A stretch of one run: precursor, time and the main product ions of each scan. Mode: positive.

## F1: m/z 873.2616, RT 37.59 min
171.1042 8
188.0529 5
202.0685 48
203.0763 100
204.0796 5
219.0712 6
235.0661 15
437.1353 18
438.1393 2

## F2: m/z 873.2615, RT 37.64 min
171.1041 8
188.0528 6
202.0685 47
203.0763 100
204.0793 5
219.0710 6
235.0660 14
437.1348 17
438.1403 2

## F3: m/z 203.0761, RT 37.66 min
132.0808 10
156.0808 4
159.0678 3
160.0755 7
174.0913 7
187.0992 8
188.0528 100
189.0561 7
203.0763 76

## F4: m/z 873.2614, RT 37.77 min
171.1042 10
188.0529 6
202.0683 41
203.0763 100
204.0792 6
235.0660 12
437.1356 17

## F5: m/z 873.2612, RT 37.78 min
171.1044 9
188.0529 4
202.0683 45
203.0762 100
204.0792 7
219.0714 7
235.0661 15
437.1341 17

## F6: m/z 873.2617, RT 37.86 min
171.1040 8
188.0526 6
202.0684 45
203.0763 100
204.0800 5
219.0712 5
235.0661 14
437.1351 15
438.1393 2

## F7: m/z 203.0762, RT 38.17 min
132.0807 8
156.0804 3
159.0679 2
160.0758 8
171.1039 2
174.0909 8
184.1122 6
185.1151 4
187.0991 7
188.0528 81
189.0557 6
190.0483 2
199.1355 7
200.1388 3
203.0762 100

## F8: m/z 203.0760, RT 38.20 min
132.0810 7
156.0808 3
159.0679 2
160.0757 6
171.1044 2
174.0914 5
184.1120 11
185.1155 6
186.1188 2
187.0992 6
188.0528 76
189.0561 7
190.0474 5
199.1356 9
200.1389 6
201.1422 2
203.0762 100

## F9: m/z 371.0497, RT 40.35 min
188.0520 8
202.0684 100
203.0744 80
204.0614 22
204.0811 33
205.0705 15
322.0498 2
323.0481 3
371.0523 12

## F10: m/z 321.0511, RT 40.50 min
288.0719 1
289.0792 13
290.0821 1
306.0275 1
321.0511 100

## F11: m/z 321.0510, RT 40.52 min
288.0718 1
289.0790 15
290.0825 2
306.0281 1
321.0511 100

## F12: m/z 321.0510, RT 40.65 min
288.0707 1
289.0792 15
290.0824 2
306.0267 1
321.0512 100

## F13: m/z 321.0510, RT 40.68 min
288.0716 2
289.0790 14
290.0825 2
306.0286 1
321.0512 100

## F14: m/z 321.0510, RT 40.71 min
288.0704 2
289.0790 15
290.0835 2
306.0285 1
321.0512 100

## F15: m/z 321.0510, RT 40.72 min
288.0706 1
289.0791 14
290.0815 2
306.0280 1
321.0512 100

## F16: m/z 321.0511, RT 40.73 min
288.0703 1
289.0789 15
290.0826 2
306.0268 1
321.0512 100

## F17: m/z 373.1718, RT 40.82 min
170.0965 5
171.1042 31
172.1077 2
190.0475 2
202.0685 100
203.0734 13
204.0628 10
204.0783 2
205.0703 10
206.0753 3
281.1197 17
295.1353 11
296.1382 3
310.1464 11
325.1699 16
326.1724 2
341.2042 3
358.1497 70
359.1532 9
373.1736 75

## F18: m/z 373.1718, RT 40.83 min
170.0962 6
171.1042 34
202.0684 100
203.0732 17
204.0621 13
205.0708 14
206.0738 2
281.1203 19
295.1351 13
310.1466 12
325.1700 18
341.2039 4
358.1498 72
359.1521 11
373.1736 74

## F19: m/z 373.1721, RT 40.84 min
170.0966 8
171.1042 34
202.0685 100
203.0735 16
204.0627 12
205.0716 9
206.0728 2
281.1199 19
295.1354 12
310.1468 11
325.1707 18
341.2033 6
358.1496 70
359.1529 9
373.1740 67

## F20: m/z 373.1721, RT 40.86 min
170.0967 7
171.1041 37
202.0684 100
203.0727 9
204.0632 6
205.0715 5
281.1196 20
295.1357 12
310.1469 11
325.1694 19
358.1496 74
359.1522 11
373.1733 72

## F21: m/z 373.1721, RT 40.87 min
170.0965 6
171.1041 35
172.1075 2
202.0684 100
203.0729 9
204.0629 5
205.0701 5
281.1200 19
282.1222 3
295.1349 11
310.1468 11
325.1696 16
326.1744 2
341.2056 4
358.1495 68
359.1524 9
373.1734 64

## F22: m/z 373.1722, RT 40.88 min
170.0965 6
171.1042 30
202.0685 100
203.0722 8
204.0630 4
205.0717 4
281.1196 19
282.1235 2
295.1355 10
296.1394 2
310.1463 10
325.1700 17
326.1731 2
358.1496 69
359.1525 8
373.1732 74

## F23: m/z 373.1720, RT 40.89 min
170.0962 7
171.1041 35
202.0684 100
203.0724 8
281.1200 18
295.1352 9
310.1469 10
325.1699 16
358.1495 67
359.1533 9
373.1733 69

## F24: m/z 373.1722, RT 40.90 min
170.0962 7
171.1042 37
172.1075 2
202.0684 100
203.0722 8
205.0711 3
281.1195 21
282.1225 2
295.1351 11
296.1390 2
310.1458 11
325.1697 17
326.1738 3
358.1495 68
359.1526 10
373.1731 64

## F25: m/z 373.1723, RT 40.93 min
170.0966 6
171.1042 33
202.0685 100
203.0718 7
281.1198 17
295.1357 9
310.1463 10
325.1698 17
326.1736 2
358.1497 72
359.1527 9
373.1732 77

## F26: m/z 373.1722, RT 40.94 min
170.0964 6
171.1042 33
172.1074 3
202.0685 100
203.0718 8
281.1198 21
282.1233 2
295.1353 13
296.1396 2
310.1464 12
325.1696 18
326.1717 2
358.1497 70
359.1526 9
373.1732 61

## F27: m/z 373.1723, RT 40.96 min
170.0963 6
171.1042 34
172.1076 3
202.0685 100
203.0721 7
281.1199 21
295.1353 9
310.1462 10
325.1695 18
326.1731 2
358.1498 76
359.1529 8
373.1731 66

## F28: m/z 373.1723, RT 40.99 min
170.0963 6
171.1041 35
202.0684 100
203.0719 7
281.1198 23
295.1354 12
310.1461 11
325.1699 18
358.1497 72
359.1532 8
373.1732 62

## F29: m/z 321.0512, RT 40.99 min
187.0898 1
288.0712 2
289.0791 14
290.0829 2
306.0277 1
321.0513 100

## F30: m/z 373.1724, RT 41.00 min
170.0962 7
171.1042 39
202.0685 100
203.0722 9
281.1199 22
295.1352 13
310.1466 9
325.1698 19
358.1496 77
359.1519 10
373.1732 77

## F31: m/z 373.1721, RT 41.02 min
170.0964 6
171.1042 33
202.0684 100
203.0718 7
281.1197 20
282.1227 2
295.1351 10
310.1459 11
325.1697 18
358.1497 71
359.1527 8
373.1731 66

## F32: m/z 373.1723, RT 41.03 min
170.0967 7
171.1042 35
172.1080 3
202.0684 100
203.0723 6
281.1197 21
295.1354 12
310.1465 11
325.1697 18
326.1732 2
358.1497 68
359.1525 9
373.1732 58

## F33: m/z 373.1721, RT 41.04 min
170.0966 5
171.1042 34
202.0684 100
203.0718 6
281.1197 20
295.1355 12
296.1396 2
310.1460 12
325.1695 17
326.1725 2
358.1498 70
359.1525 9
373.1730 62

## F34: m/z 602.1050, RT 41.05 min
186.0913 56
187.0948 3
202.0859 7
327.1073 75
328.1104 9
355.1258 5
356.1339 100
357.1369 12
370.1497 5
371.1570 9
435.1200 4

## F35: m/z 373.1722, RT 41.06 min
170.0963 6
171.1042 36
202.0684 100
203.0718 6
281.1197 22
282.1236 2
295.1352 11
310.1461 12
325.1696 18
326.1737 2
358.1497 74
359.1528 9
373.1730 66

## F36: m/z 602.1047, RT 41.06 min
186.0913 52
187.0945 3
202.0859 7
327.1074 77
328.1111 8
355.1259 4
356.1339 100
357.1374 11
370.1498 5
371.1574 9
435.1194 4

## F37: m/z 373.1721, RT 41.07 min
170.0963 6
171.1042 30
202.0684 100
203.0716 7
281.1197 21
282.1227 2
295.1353 10
310.1468 11
325.1700 18
358.1496 71
359.1532 9
373.1731 61

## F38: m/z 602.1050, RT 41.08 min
186.0913 56
187.0946 3
202.0858 8
327.1074 77
328.1105 9
355.1256 4
356.1339 100
357.1370 12
370.1496 5
371.1574 10
435.1197 5

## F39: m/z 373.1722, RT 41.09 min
170.0960 5
171.1041 32
202.0684 100
203.0719 8
281.1198 16
295.1353 9
310.1462 9
325.1694 19
326.1726 2
358.1496 72
359.1526 9
373.1731 73

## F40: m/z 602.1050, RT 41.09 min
186.0913 52
187.0947 3
202.0862 7
327.1074 76
328.1107 9
355.1253 5
356.1339 100
357.1368 10
370.1495 6
371.1576 8
435.1213 4

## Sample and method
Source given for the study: environmental samples
Method: carbonyl derivatization
Dataset: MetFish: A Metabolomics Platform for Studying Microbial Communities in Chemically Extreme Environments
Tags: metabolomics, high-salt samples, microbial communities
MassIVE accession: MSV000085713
